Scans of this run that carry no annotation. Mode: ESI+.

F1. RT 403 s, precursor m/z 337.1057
83.085:8 109.099:13 156.958:7 196.951:5 248.130:6 267.132:8 304.231:10 321.069:9 335.220:7 337.108:100

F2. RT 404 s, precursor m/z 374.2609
81.068:15 94.074:5 95.085:9 130.999:8 132.006:9 263.236:9 319.198:12 337.206:45 338.209:9 374.260:100

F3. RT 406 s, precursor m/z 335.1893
95.084:55 164.999:55 206.124:69 223.177:53 268.180:52 301.735:58 317.181:100 319.208:55 333.124:50 333.152:85

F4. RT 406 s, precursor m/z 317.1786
95.082:5 98.099:5 112.028:7 119.014:5 137.133:7 146.997:5 279.124:8 279.231:7 298.264:7 317.175:100

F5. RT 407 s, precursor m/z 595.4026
83.082:3 174.994:3 176.972:3 317.178:75 318.181:9 335.189:100 336.194:29 339.191:6 339.284:4 592.245:3

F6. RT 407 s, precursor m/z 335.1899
149.011:25 155.005:19 166.997:38 189.001:28 243.053:25 279.082:22 292.108:21 296.139:20 333.151:100 335.188:26

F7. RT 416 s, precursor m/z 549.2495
142.026:10 156.014:9 165.002:9 177.045:8 311.192:11 359.132:9 521.266:28 546.355:17 547.340:13 549.246:100

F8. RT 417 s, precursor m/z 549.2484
133.004:16 293.178:26 311.191:100 312.202:20 329.201:70 405.210:15 433.204:28 522.252:25 547.408:25 549.251:69

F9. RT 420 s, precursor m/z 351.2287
169.019:8 203.111:8 217.032:10 235.205:11 293.193:9 327.162:14 329.162:16 329.197:16 331.293:13 351.232:100

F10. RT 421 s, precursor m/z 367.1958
93.070:7 118.025:7 119.089:6 131.089:6 227.060:7 236.231:6 251.045:8 266.102:6 356.817:9 367.194:100

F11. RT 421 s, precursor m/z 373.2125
98.037:6 155.017:8 181.081:6 201.127:8 329.201:11 330.252:8 350.273:10 371.186:11 371.270:11 373.212:100

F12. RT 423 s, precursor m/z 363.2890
135.108:7 300.074:8 301.217:8 309.105:7 317.207:25 329.261:8 339.047:6 353.128:7 361.357:6 363.285:100

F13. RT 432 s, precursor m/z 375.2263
153.124:67 263.098:61 264.934:100 266.261:67 281.101:81 282.117:50 311.292:72 313.201:89 359.229:58 360.178:86

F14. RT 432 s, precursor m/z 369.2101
110.973:9 175.039:9 189.161:10 257.101:8 267.268:8 325.232:15 341.198:12 343.752:8 348.700:8 369.209:100

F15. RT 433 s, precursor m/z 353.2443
85.100:7 97.100:11 123.044:11 145.106:8 221.196:8 239.113:7 282.215:7 331.299:12 351.290:17 353.249:100

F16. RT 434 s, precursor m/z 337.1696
140.985:26 158.998:27 191.007:30 198.999:31 267.089:100 268.090:32 269.092:85 283.109:33 319.189:37 335.156:75

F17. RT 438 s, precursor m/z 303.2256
172.838:54 205.201:100 281.118:38 284.302:31 292.139:40

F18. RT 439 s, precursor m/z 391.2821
117.992:4 130.058:4 155.014:5 205.022:5 303.223:7 303.246:5 327.214:5 363.214:8 376.188:6 391.280:100

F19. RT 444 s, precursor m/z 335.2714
121.032:25 131.008:27 149.131:22 152.116:21 167.024:21 196.145:64 205.146:57 223.141:26 299.231:29 335.272:100

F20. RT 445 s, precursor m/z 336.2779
93.055:100 94.059:32 135.006:29 153.005:35 176.986:28 196.142:85 224.154:31 268.996:37 295.125:54 327.217:31

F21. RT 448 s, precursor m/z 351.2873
94.054:1 113.998:1 167.028:1 184.076:1 189.005:1 309.007:1 318.829:1 349.197:1 349.226:1 351.287:100

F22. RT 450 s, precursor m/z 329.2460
94.984:6 115.078:9 167.180:7 178.168:6 234.885:6 235.166:5 239.235:7 265.252:7 312.297:6 329.246:100

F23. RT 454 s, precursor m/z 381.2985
174.993:7 189.004:8 199.030:11 203.019:9 338.332:7 339.182:15 357.195:8 358.196:6 359.189:6 381.299:100

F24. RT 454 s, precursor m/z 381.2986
170.994:18 174.989:17 185.014:18 189.004:27 195.066:16 338.344:19 357.193:49 359.188:41 379.322:21 381.298:100

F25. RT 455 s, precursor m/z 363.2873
80.948:2 85.969:4 119.022:2 191.029:2 303.197:2 310.308:2 328.153:2 339.218:4 358.245:2 363.288:100

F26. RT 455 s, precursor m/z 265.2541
107.084:12 111.114:14 113.098:8 123.117:14 139.108:8 151.155:12 177.165:7 219.201:8 247.241:16 265.255:100

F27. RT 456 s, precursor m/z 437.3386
140.073:6 155.012:4 277.227:4 394.936:6 395.777:4 408.372:4 434.384:5 435.241:4 435.321:13 437.341:100

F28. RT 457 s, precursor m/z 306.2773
81.068:7 153.132:7 168.863:5 174.134:4 260.096:5 261.238:7 273.250:5 289.183:7 304.295:5 306.277:100

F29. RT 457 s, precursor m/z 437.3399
95.090:9 137.094:8 140.065:11 213.155:11 310.221:10 413.826:10 435.213:11 435.298:13 435.321:15 437.338:100

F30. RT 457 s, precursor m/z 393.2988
86.096:11 117.031:4 132.100:5 133.094:5 142.082:6 168.994:5 327.222:5 353.285:9 391.317:14 393.299:100

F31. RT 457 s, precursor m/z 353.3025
193.059:67 195.089:49 224.132:39 236.129:37 280.107:35 296.199:37 313.287:47 331.305:88 336.301:75 351.290:100

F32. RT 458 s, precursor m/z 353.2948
95.015:34 201.161:27 249.122:35 266.252:22 308.905:23 313.291:23 315.803:37 331.304:100 351.214:55 351.268:30

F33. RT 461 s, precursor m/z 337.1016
111.117:5 128.958:3 169.021:4 267.119:3 271.144:4 277.158:5 300.742:4 335.134:4 335.318:6 337.104:100

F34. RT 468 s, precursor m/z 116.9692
76.931:21 92.949:37 110.925:35 112.953:25 116.973:100

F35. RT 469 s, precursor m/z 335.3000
78.058:80 109.097:100 125.145:100 149.131:91 209.136:64 219.210:57 221.169:70 237.192:57 264.248:70 333.174:68

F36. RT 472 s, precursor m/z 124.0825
115.958:25 116.970:100 119.933:32

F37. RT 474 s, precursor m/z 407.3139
123.117:4 184.069:15 210.825:4 264.271:10 264.298:7 265.282:4 337.090:4 384.186:6 405.219:4 407.310:100

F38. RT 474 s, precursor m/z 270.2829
95.085:10 167.008:6 175.155:7 209.154:5 230.138:9 236.875:7 252.275:5 270.280:100

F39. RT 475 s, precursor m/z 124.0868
116.972:12 124.086:100

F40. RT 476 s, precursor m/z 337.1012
109.099:5 179.045:10 180.895:7 201.053:5 202.897:13 297.154:5 309.164:6 310.833:6 335.200:13 337.105:100

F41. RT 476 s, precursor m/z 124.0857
82.066:4 83.060:7 124.088:100

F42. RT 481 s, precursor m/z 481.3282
140.069:100 293.226:10 310.311:12 327.238:8 339.235:42 339.294:8 340.233:11 341.243:8 464.309:8 481.330:15

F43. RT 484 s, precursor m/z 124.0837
116.971:4 124.087:100

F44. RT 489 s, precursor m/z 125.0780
83.063:42 84.045:19 115.960:11 116.971:56 125.081:100

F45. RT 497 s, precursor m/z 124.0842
83.059:1 115.962:1 116.973:2 119.961:1 124.087:100

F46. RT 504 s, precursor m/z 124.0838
83.061:1 95.061:2 101.948:1 115.963:1 116.965:1 124.087:100

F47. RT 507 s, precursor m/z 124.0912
84.042:57 107.016:100

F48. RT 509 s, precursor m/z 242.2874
82.941:6 85.099:12 115.963:6 184.873:5 184.903:10 202.904:5 242.285:100

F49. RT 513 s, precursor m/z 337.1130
81.070:37 107.088:44 128.108:34 133.087:56 152.007:39 176.969:44 254.145:37 301.284:39 335.223:100 335.250:45

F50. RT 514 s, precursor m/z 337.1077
127.148:9 169.027:6 198.993:8 233.101:9 252.090:6 291.154:5 308.909:7 334.078:5 337.107:100

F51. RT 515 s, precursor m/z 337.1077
97.099:5 123.119:6 137.096:6 191.097:6 201.236:8 214.870:7 309.887:9 317.154:6 321.313:7 337.106:100

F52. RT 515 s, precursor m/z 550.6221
226.949:4 273.182:4 297.267:3 298.348:10 314.304:4 380.802:4 459.772:3 464.214:3 548.466:6 550.628:100

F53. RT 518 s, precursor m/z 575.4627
81.070:11 109.104:10 135.179:11 182.900:11 241.194:8 275.202:10 357.275:18 573.358:10 573.504:21 575.463:100

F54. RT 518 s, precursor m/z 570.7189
115.964:10 264.875:11 282.278:14 301.296:14 313.199:17 342.775:12 389.907:11 458.896:11 504.443:11 570.721:100

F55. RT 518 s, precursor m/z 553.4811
97.103:14 123.116:10 245.228:17 255.235:11 263.234:9 281.250:9 298.346:11 550.417:10 550.627:100 551.635:62

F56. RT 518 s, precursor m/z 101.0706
100.076:13 100.907:5 101.008:9 101.071:100

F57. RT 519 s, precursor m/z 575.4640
184.887:9 200.951:8 201.039:6 321.242:23 334.173:6 447.297:7 482.756:8 560.493:8 571.382:7 575.464:100

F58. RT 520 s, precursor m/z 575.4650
90.976:6 226.268:7 321.241:15 354.418:6 504.436:10 505.450:9 518.283:6 536.518:5 573.492:9 575.465:100

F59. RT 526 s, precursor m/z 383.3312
80.946:11 98.067:9 109.065:15 111.115:9 184.882:9 190.155:8 217.158:8 233.116:11 283.927:9 383.330:100

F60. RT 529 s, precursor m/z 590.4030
184.887:9 236.236:17 252.878:11 264.268:24 284.814:10 576.564:14 576.604:13 587.549:100 588.551:73 590.405:63

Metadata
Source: Homo sapiens
Acquired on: impact
Sample: clinical group: healthy; method: C18 reverse phase, ESI positive, Maxis Impact HD; time: day 24; extract: ethanol-water (9:1); material: feces
Title: Malawi Legume Study
Keywords: Stool, metabolomics
Accession: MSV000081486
